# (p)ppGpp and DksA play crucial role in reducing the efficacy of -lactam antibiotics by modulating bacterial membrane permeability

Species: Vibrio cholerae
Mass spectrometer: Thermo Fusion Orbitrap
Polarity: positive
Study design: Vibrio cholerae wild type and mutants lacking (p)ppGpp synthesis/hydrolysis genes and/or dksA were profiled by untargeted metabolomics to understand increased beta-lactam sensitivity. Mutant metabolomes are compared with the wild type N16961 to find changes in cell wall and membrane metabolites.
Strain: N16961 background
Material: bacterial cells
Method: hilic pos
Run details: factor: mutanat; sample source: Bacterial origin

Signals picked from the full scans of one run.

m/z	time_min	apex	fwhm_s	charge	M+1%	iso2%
219.0053	6.32	2.9e4	7	-	-	-
329.0035	6.32	2.7e4	9	-	-	-
237.0159	6.32	2.3e4	7	-	-	-
422.0361	6.32	2.3e4	12	-	-	-
346.0412	6.32	2.2e4	7	-	-	-
174.0873	6.32	1.9e4	25	-	-	-
291.9069	6.32	1.9e4	7	-	-	-
386.0473	6.32	1.6e4	7	-	-	-
230.1135	6.32	1.4e4	16	-	-	-
87.0555	6.32	1.4e4	7	-	-	-
529.0124	6.32	1.4e4	9	-	-	-
622.0449	6.32	1.2e4	5	-	-	-
487.2188	6.32	1.2e4	23	-	-	-
562.0934	6.32	1.1e4	7	-	-	-
253.9512	6.32	1.0e4	16	-	-	-
365.0624	6.32	1.0e4	9	-	-	-
373.1065	6.32	9.7e3	7	-	-	-
537.9541	6.32	8.4e3	9	-	-	-
474.2682	6.32	8.0e3	20	-	-	-
234.9566	6.32	7.7e3	20	-	-	-
203.0811	6.32	7.7e3	12	-	-	-
313.0297	6.32	6.5e3	11	-	-	-
353.2226	6.32	6.4e3	43	-	-	-
255.2431	6.32	5.7e3	44	-	-	-
144.9822	6.35	6.7e4	9	-	-	-
268.0850	6.35	4.9e4	7	1	31	-
624.0951	6.35	3.5e4	7	-	-	-
146.9804	6.35	3.3e4	7	-	-	-
393.0906	6.35	3.1e4	7	-	-	-
539.1150	6.35	3.0e4	7	-	-	-
366.0796	6.35	2.6e4	7	-	-	-
260.1969	6.35	2.2e4	9	-	-	-
662.0510	6.35	2.0e4	7	-	-	-
152.0567	6.35	1.8e4	11	-	-	-
503.0564	6.35	1.6e4	9	-	-	-
223.0826	6.35	1.3e4	9	-	-	-
433.0509	6.35	1.1e4	11	-	-	-
617.0771	6.35	1.1e4	7	-	-	-
408.0903	6.35	1.1e4	9	-	-	-
338.9470	6.35	8.3e3	16	-	-	-
491.0563	6.35	7.3e3	7	-	-	-
203.0855	6.35	5.8e3	11	-	-	-
252.1442	6.35	5.3e3	7	-	-	-
207.0053	6.38	6.6e4	12	-	-	-
159.0765	6.38	6.0e4	7	-	-	-
357.2861	6.38	6.0e4	9	1	19	-
559.0227	6.38	5.0e4	11	1	18	-
168.0768	6.38	4.2e4	12	-	-	-
498.0748	6.38	3.9e4	7	-	-	-
579.1213	6.38	3.5e4	7	-	-	-
268.1041	6.38	3.5e4	18	-	-	-
596.9787	6.38	3.3e4	11	-	-	-
552.0048	6.38	2.9e4	7	-	-	-
320.9749	6.38	2.8e4	16	-	-	-
651.1151	6.38	2.6e4	9	-	-	-
543.0489	6.38	1.9e4	9	-	-	-
351.0588	6.38	1.9e4	11	-	-	-
533.2568	6.38	1.8e4	7	-	-	-
581.0047	6.38	1.5e4	11	-	-	-
297.2173	6.38	1.3e4	37	-	-	-
291.0475	6.38	1.3e4	14	-	-	-
423.0899	6.38	1.2e4	7	-	-	-
263.1602	6.38	1.2e4	16	-	-	-
324.1667	6.38	1.1e4	9	-	-	-
516.9287	6.38	7.7e3	9	-	-	-
171.1128	6.38	7.0e3	12	-	-	-
434.9257	6.41	6.4e4	12	-	-	-
291.9749	6.41	5.5e4	9	-	-	-
418.9518	6.41	3.4e4	14	-	-	-
260.0530	6.41	2.3e4	14	-	-	-
473.2647	6.41	2.2e4	19	-	-	-
389.9519	6.41	2.0e4	9	-	-	-
276.0010	6.41	1.9e4	7	-	-	-
487.9287	6.41	1.6e4	7	-	-	-
802.4667	6.41	1.3e4	7	-	-	-
373.9780	6.41	1.1e4	7	-	-	-
101.0598	6.41	9.6e3	101	-	-	-
216.0269	6.41	9.3e3	7	-	-	-
461.0460	6.41	7.0e3	7	-	-	-
200.0318	6.41	5.9e3	14	-	-	-
290.2690	6.41	5.8e3	39	-	-	-
452.3220	6.41	5.8e3	43	-	-	-
367.2382	6.41	5.6e3	50	-	-	-
141.1135	6.41	5.5e3	16	-	-	-
251.2047	6.41	4.6e3	37	-	-	-
336.9488	6.44	5.8e4	18	-	-	-
230.1864	6.44	5.3e4	9	-	-	-
291.1299	6.44	4.3e4	7	-	-	-
484.2015	6.44	2.7e4	5	-	-	-
671.8518	6.44	2.2e4	7	2	65	-
272.8729	6.44	1.9e4	18	-	-	-
570.8586	6.44	1.5e4	14	-	-	-
256.8989	6.44	1.5e4	21	-	-	-
554.8846	6.44	1.2e4	16	-	-	-
668.8355	6.44	1.2e4	9	-	-	-
436.9238	6.44	1.0e4	12	-	-	-
652.8617	6.44	9.5e3	9	-	-	-
370.8499	6.44	8.5e3	9	-	-	-
532.9030	6.44	8.1e3	12	-	-	-
174.1277	6.44	7.9e3	48	-	-	-
382.0759	6.44	7.1e3	7	-	-	-
402.9781	6.44	5.3e3	11	-	-	-
275.9346	6.44	5.0e3	11	-	-	-
441.1110	6.47	5.1e4	7	-	-	-
110.0714	6.47	4.0e4	18	-	-	-
413.1644	6.47	3.2e4	5	-	-	-
308.2432	6.47	2.7e4	274	1	21	-
490.8086	6.47	2.1e4	12	-	-	-
472.8816	6.47	2.0e4	20	-	-	-
456.9078	6.47	1.8e4	12	-	-	-
420.3190	6.47	1.5e4	57	-	-	-
636.1084	6.47	1.4e4	7	-	-	-
434.3127	6.47	1.2e4	20	-	-	-
108.0557	6.47	1.2e4	18	-	-	-
259.2268	6.47	1.2e4	89	-	-	-
706.7914	6.47	8.9e3	11	-	-	-
157.0738	6.47	8.8e3	11	-	-	-
479.0670	6.47	8.6e3	7	-	-	-
225.1962	6.47	8.6e3	46	-	-	-
370.8406	6.47	8.0e3	12	-	-	-
690.8173	6.47	7.2e3	11	-	-	-
222.1125	6.47	7.0e3	35	-	-	-
508.7810	6.47	6.4e3	9	-	-	-
187.1264	6.47	5.9e3	25	-	-	-
306.2428	6.47	5.7e3	34	-	-	-
237.9789	6.47	5.6e3	21	-	-	-
125.0710	6.47	4.9e3	28	-	-	-
89.0598	6.47	4.6e3	34	-	-	-
427.0953	6.50	7.2e4	9	-	-	-
244.2020	6.50	6.1e4	9	-	-	-
525.2600	6.50	5.0e4	7	2	51	-
528.7646	6.50	3.6e4	14	-	-	-
506.7825	6.50	2.5e4	16	-	-	-
408.8058	6.50	2.4e4	14	-	-	-
246.0795	6.50	2.3e4	9	-	-	-
392.8318	6.50	1.9e4	16	-	-	-
664.6979	6.50	1.8e4	12	-	-	-
111.0554	6.50	1.6e4	37	-	-	-
358.9801	6.50	1.5e4	50	-	-	-
512.7908	6.50	1.5e4	12	-	-	-
565.0712	6.50	1.3e4	7	-	-	-
626.7417	6.50	1.3e4	11	-	-	-
238.1526	6.50	1.2e4	7	-	-	-
642.7159	6.50	1.1e4	9	-	-	-
357.2496	6.50	1.0e4	9	-	-	-
347.2290	6.50	8.9e3	12	-	-	-
762.6749	6.50	7.5e3	7	-	-	-
178.0355	6.50	5.4e3	39	-	-	-
376.8580	6.50	5.2e3	12	-	-	-
442.8712	6.50	4.7e3	19	-	-	-
254.1266	6.53	4.6e4	9	-	-	-
544.7387	6.53	3.5e4	14	-	-	-
264.0901	6.53	2.5e4	12	-	-	-
290.1711	6.53	2.1e4	9	-	-	-
312.8269	6.53	2.0e4	23	-	-	-
254.1612	6.53	2.0e4	9	-	-	-
100.0758	6.53	1.8e4	12	-	-	-
546.7368	6.53	1.5e4	11	-	-	-
296.8530	6.53	1.2e4	23	-	-	-
680.6717	6.53	1.0e4	12	-	-	-
530.7626	6.53	8.3e3	12	-	-	-
778.6488	6.53	8.1e3	11	-	-	-
459.2766	6.53	8.0e3	9	-	-	-
759.0873	6.53	6.9e3	7	-	-	-
160.9202	6.53	5.1e3	25	-	-	-
221.1384	6.53	4.9e3	27	-	-	-
158.9220	6.56	6.3e4	30	-	-	-
117.0911	6.56	5.3e4	186	-	-	-
446.7615	6.56	3.1e4	19	-	-	-
176.8941	6.56	2.6e4	39	-	-	-
352.2708	6.56	1.5e4	58	-	-	-
164.1282	6.56	1.2e4	7	-	-	-
702.6537	6.56	1.0e4	12	-	-	-
550.7466	6.56	8.9e3	14	-	-	-
592.8424	6.56	8.2e3	12	-	-	-
800.6300	6.56	8.2e3	7	-	-	-
194.0327	6.56	8.0e3	18	-	-	-
360.9780	6.56	6.8e3	39	-	-	-
317.2184	6.56	6.1e3	19	-	-	-
558.6502	6.56	5.4e3	18	-	-	-
257.2476	6.56	4.9e3	44	-	-	-
172.9563	6.56	4.8e3	16	-	-	-
146.0812	6.56	4.8e3	25	-	-	-
394.3469	6.56	4.6e3	7	-	-	-
290.9643	6.56	4.6e3	25	-	-	-
430.7876	6.59	4.2e4	18	-	-	-
112.8958	6.59	3.0e4	11	-	-	-
278.8809	6.59	2.3e4	23	-	-	-
566.7205	6.59	2.0e4	18	-	-	-
414.8137	6.59	1.8e4	18	-	-	-
244.1656	6.59	1.3e4	7	-	-	-
582.6947	6.59	1.2e4	16	-	-	-
484.7173	6.59	1.1e4	11	-	-	-
246.1813	6.59	9.7e3	7	-	-	-
448.7596	6.59	9.6e3	19	-	-	-
452.7698	6.59	9.2e3	21	-	-	-
187.1572	6.59	8.2e3	9	-	-	-
718.6275	6.59	7.9e3	9	-	-	-
604.6767	6.59	7.4e3	16	-	-	-
282.2216	6.59	7.1e3	41	-	-	-
384.8656	6.59	6.0e3	11	-	-	-
137.1325	6.59	5.3e3	46	-	-	-
588.7026	6.59	5.1e3	7	-	-	-
116.0529	6.59	4.6e3	35	-	-	-
678.6090	6.59	4.6e3	7	-	-	-
143.1179	6.62	2.3e4	14	-	-	-
368.7875	6.62	1.9e4	25	-	-	-
142.9481	6.62	1.2e4	34	-	-	-
389.2396	6.62	1.1e4	23	-	-	-
304.2483	6.62	1.1e4	51	-	-	-
304.1616	6.62	1.0e4	7	-	-	-
528.2962	6.62	9.6e3	7	-	-	-
127.1230	6.62	9.1e3	34	-	-	-
542.6761	6.62	7.7e3	19	-	-	-
686.6794	6.62	6.6e3	14	-	-	-
115.0754	6.62	5.7e3	28	-	-	-
202.1550	6.65	3.1e4	9	-	-	-
279.2723	6.65	3.0e4	140	-	-	-
468.7436	6.65	1.4e4	27	-	-	-
131.2061	6.65	1.2e4	9	-	-	-
588.9275	6.65	9.5e3	14	-	-	-
352.8135	6.65	8.1e3	21	-	-	-
131.5180	6.65	8.0e3	7	-	-	-
81.0530	6.65	7.8e3	44	-	-	-
175.1329	6.65	7.6e3	44	-	-	-
334.8089	6.65	5.5e3	30	-	-	-
242.0424	6.65	5.5e3	9	-	-	-
571.9185	6.65	5.4e3	11	-	-	-
115.0871	6.65	5.3e3	27	-	-	-
446.2385	6.65	5.0e3	25	-	-	-
526.7024	6.65	4.8e3	19	-	-	-
196.8779	6.68	5.7e4	30	-	-	-
203.2230	6.68	5.2e4	25	1	12	-
169.0738	6.68	4.8e4	9	-	-	-
153.0999	6.68	3.5e4	9	-	-	-
175.1635	6.68	2.3e4	37	-	-	-
168.1496	6.68	2.2e4	16	-	-	-
332.8108	6.68	1.7e4	30	-	-	-
545.3221	6.68	1.6e4	7	-	-	-
161.1285	6.68	9.2e3	9	-	-	-
72.0445	6.68	8.2e3	9	-	-	-
386.7591	6.68	7.4e3	28	-	-	-
584.9332	6.68	5.3e3	30	-	-	-
122.0893	6.68	5.1e3	23	-	-	-
522.2029	6.71	6.6e4	9	1	18	-
131.1363	6.71	2.5e4	11	-	-	-
543.1323	6.71	2.3e4	7	-	-	-
370.7849	6.71	9.3e3	25	-	-	-
408.7409	6.71	9.3e3	21	-	-	-
272.8079	6.71	8.6e3	25	-	-	-
482.6734	6.71	6.3e3	21	-	-	-
427.3784	6.71	5.8e3	44	-	-	-
668.1246	6.74	3.4e4	7	-	-	-
131.0989	6.74	1.2e4	7	-	-	-
375.2239	6.74	1.1e4	7	-	-	-
652.1505	6.74	1.1e4	7	-	-	-
240.1706	6.74	7.8e3	34	-	-	-
306.3004	6.74	6.8e3	37	-	-	-
284.2948	6.74	4.8e3	39	-	-	-
406.7433	6.76	1.5e4	25	-	-	-
346.7405	6.76	1.0e4	18	-	-	-
306.7872	6.76	1.0e4	23	-	-	-
320.2878	6.76	9.7e3	50	-	-	-
198.8760	6.76	8.7e3	28	-	-	-
206.0668	6.76	8.4e3	46	-	-	-
254.8365	6.76	8.3e3	19	-	-	-
205.0859	6.76	7.2e3	35	-	-	-
252.1806	6.76	6.8e3	32	-	-	-
537.1657	6.76	6.4e3	28	-	-	-
159.1128	6.76	6.2e3	16	-	-	-
392.7669	6.76	6.0e3	18	-	-	-
347.1925	6.76	5.6e3	12	-	-	-
498.6474	6.76	5.0e3	19	-	-	-
262.2458	6.79	7.2e4	149	-	-	-
251.1853	6.79	6.8e4	273	-	-	-
163.1329	6.79	2.7e4	101	-	-	-
270.8104	6.79	1.8e4	23	-	-	-
384.7613	6.79	1.3e4	28	-	-	-
422.7173	6.79	1.2e4	30	-	-	-
628.8650	6.79	1.1e4	7	-	-	-
390.7694	6.79	1.0e4	23	-	-	-
247.2268	6.79	1.0e4	87	-	-	-
136.1050	6.79	7.5e3	39	-	-	-
79.0214	6.79	7.3e3	50	-	-	-
309.1082	6.79	6.8e3	9	-	-	-
322.7611	6.79	6.7e3	21	-	-	-
226.1802	6.79	5.2e3	14	-	-	-
520.6292	6.79	4.6e3	18	-	-	-
139.1118	6.82	2.1e4	209	-	-	-
215.2231	6.82	1.8e4	34	-	-	-
210.1700	6.82	1.8e4	206	-	-	-
180.9040	6.82	1.7e4	27	-	-	-
71.0857	6.82	1.1e4	16	-	-	-
96.9219	6.82	8.2e3	19	-	-	-
334.3034	6.82	6.5e3	34	-	-	-
466.6993	6.82	6.0e3	14	-	-	-
131.0816	6.82	6.0e3	18	-	-	-
146.1652	6.82	6.0e3	28	-	-	-
100.1122	6.82	5.0e3	37	-	-	-
419.3157	6.85	5.0e4	57	-	-	-
233.1496	6.85	3.4e4	7	-	-	-
275.0463	6.85	2.4e4	7	-	-	-
297.2399	6.85	1.2e4	50	-	-	-
402.2712	6.85	1.1e4	7	-	-	-
316.8368	6.85	9.9e3	25	-	-	-
280.1625	6.85	8.9e3	27	-	-	-
313.0022	6.85	8.7e3	9	-	-	-
264.2534	6.85	8.3e3	39	-	-	-
287.2217	6.85	8.3e3	48	-	-	-
199.2057	6.85	7.4e3	41	-	-	-
384.6965	6.85	7.0e3	14	-	-	-
297.0283	6.85	6.8e3	7	-	-	-
309.2274	6.85	6.4e3	34	-	-	-
104.9924	6.85	6.0e3	46	-	-	-
256.2635	6.85	5.7e3	14	-	-	-
227.2231	6.85	5.7e3	19	-	-	-
444.6992	6.85	5.2e3	23	-	-	-
408.7227	6.85	4.9e3	9	-	-	-
644.1842	6.88	2.1e4	7	-	-	-
217.1547	6.88	1.7e4	7	-	-	-
371.3157	6.88	1.5e4	213	-	-	-
344.7431	6.88	1.3e4	16	-	-	-
228.2323	6.88	1.3e4	55	-	-	-
234.8339	6.88	9.8e3	25	-	-	-
283.2245	6.88	9.3e3	41	-	-	-
132.1496	6.88	7.9e3	12	-	-	-
420.6731	6.88	7.9e3	14	-	-	-
292.2200	6.88	7.3e3	32	-	-	-
480.6760	6.88	7.2e3	18	-	-	-
217.1071	6.88	6.7e3	39	-	-	-
276.2534	6.88	6.4e3	44	-	-	-
263.2492	6.88	6.3e3	28	-	-	-
308.7845	6.88	6.3e3	21	-	-	-
282.2792	6.88	5.3e3	35	-	-	-
684.2029	6.88	5.3e3	16	-	-	-
121.0860	6.91	6.2e4	128	-	-	-
705.1851	6.91	5.9e4	7	-	-	-
191.1026	6.91	5.8e4	7	-	-	-
117.0911	6.91	5.3e4	27	-	-	-
103.0755	6.91	4.8e4	144	-	-	-
279.0934	6.91	4.3e4	269	-	-	-
129.1023	6.91	1.9e4	11	-	-	-
289.2738	6.91	1.9e4	131	-	-	-
85.1013	6.91	1.6e4	121	-	-	-
157.1223	6.91	1.6e4	245	-	-	-
144.9275	6.91	1.1e4	21	-	-	-
199.1692	6.91	9.9e3	27	-	-	-
253.2023	6.91	9.5e3	25	-	-	-
310.7639	6.91	7.6e3	18	-	-	-
128.0707	6.91	7.3e3	11	-	-	-
293.1748	6.91	7.2e3	35	-	-	-
328.7691	6.91	7.0e3	16	-	-	-
215.1254	6.91	6.1e3	34	-	-	-
289.2374	6.91	5.5e3	37	-	-	-
260.7609	6.91	5.0e3	7	-	-	-
422.6705	6.91	4.8e3	7	-	-	-
286.7844	6.94	2.2e4	27	-	-	-
149.0234	6.94	1.9e4	55	-	-	-
308.7664	6.94	1.4e4	14	-	-	-
445.1202	6.94	1.2e4	37	-	-	-
288.7819	6.94	1.1e4	23	-	-	-
360.7170	6.94	1.1e4	18	-	-	-
249.0635	6.94	1.0e4	7	-	-	-
141.1638	6.94	9.9e3	51	-	-	-
362.7144	6.94	9.7e3	19	-	-	-
139.1482	6.94	8.6e3	48	-	-	-
424.7150	6.94	7.8e3	28	-	-	-
267.2180	6.94	7.8e3	30	-	-	-
436.6470	6.94	7.0e3	18	-	-	-
327.0081	6.94	6.1e3	12	-	-	-
226.8208	6.94	6.1e3	12	-	-	-
186.8283	6.94	5.5e3	12	-	-	-
546.6534	6.94	5.2e3	12	-	-	-
279.1591	6.97	4.0e4	140	-	-	-
324.7405	6.97	2.2e4	7	-	-	-
326.7380	6.97	1.9e4	7	-	-	-
372.7461	6.97	1.3e4	5	-	-	-
290.8003	6.97	1.2e4	9	-	-	-
398.6730	6.97	1.1e4	7	-	-	-
400.6704	6.97	1.0e4	7	-	-	-
107.0704	6.97	9.0e3	50	-	-	-
242.7948	6.97	8.9e3	19	-	-	-
244.7920	6.97	7.9e3	11	-	-	-
562.6270	6.97	7.2e3	9	-	-	-
250.8078	7.00	5.0e4	11	-	-	-
306.7743	7.00	4.9e4	9	-	-	-
414.7438	7.00	4.8e4	7	-	-	-
638.7008	7.00	4.8e4	7	-	-	-
231.0994	7.00	4.7e4	12	-	-	-
388.7200	7.00	4.2e4	7	-	-	-
550.6766	7.00	3.6e4	5	-	-	-
612.6767	7.00	3.4e4	7	-	-	-
676.6566	7.00	3.1e4	7	-	-	-
350.7641	7.00	3.1e4	9	-	-	-
308.7720	7.00	2.7e4	9	-	-	-
450.7203	7.00	2.6e4	9	-	-	-
576.7006	7.00	2.5e4	7	-	-	-
614.6749	7.00	2.4e4	7	-	-	-
452.7181	7.00	2.3e4	7	-	-	-
252.8056	7.00	2.3e4	9	-	-	-
